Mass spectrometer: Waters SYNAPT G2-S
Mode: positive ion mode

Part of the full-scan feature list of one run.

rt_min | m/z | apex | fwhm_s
18.53 | 540.162 | 3.3e2 | 53
18.58 | 125.108 | 1.1e3 | 117
18.58 | 788.604 | 5.8e2 | 149
18.58 | 372.065 | 5.2e2 | 102
18.58 | 805.236 | 4.0e2 | 28
18.58 | 792.664 | 3.4e2 | 42
18.58 | 684.564 | 3.3e2 | 53
18.64 | 822.757 | 7.4e2 | 28
18.64 | 836.765 | 7.4e2 | 40
18.64 | 341.352 | 5.8e2 | 223
18.64 | 809.736 | 5.5e2 | 85
18.64 | 184.181 | 5.5e2 | 77
18.64 | 218.108 | 5.4e2 | 114
18.64 | 164.108 | 4.4e2 | 77
18.64 | 540.444 | 4.4e2 | 25
18.64 | 315.179 | 3.6e2 | 77
18.72 | 309.218 | 9.8e2 | 259
18.72 | 199.181 | 7.8e2 | 110
18.72 | 615.182 | 7.2e2 | 28
18.72 | 696.436 | 5.9e2 | 57
18.72 | 459.278 | 5.6e2 | 35
18.72 | 787.598 | 5.1e2 | 32
18.72 | 551.500 | 5.1e2 | 150
18.72 | 296.294 | 5.0e2 | 210
18.72 | 600.476 | 3.6e2 | 20
18.72 | 732.542 | 3.5e2 | 37
18.72 | 830.260 | 2.8e2 | 41
18.78 | 468.388 | 7.0e2 | 126
18.78 | 182.173 | 4.9e2 | 259
18.78 | 445.264 | 3.2e2 | 42
18.78 | 124.112 | 3.0e2 | 73
18.78 | 223.179 | 2.8e2 | 32
18.86 | 227.183 | 8.7e2 | 80
18.86 | 114.893 | 8.2e2 | 212
18.86 | 237.160 | 6.7e2 | 164
18.86 | 838.241 | 6.3e2 | 37
18.86 | 305.186 | 5.2e2 | 114
18.86 | 207.186 | 5.2e2 | 82
18.86 | 424.362 | 4.6e2 | 102
18.86 | 208.034 | 3.3e2 | 32
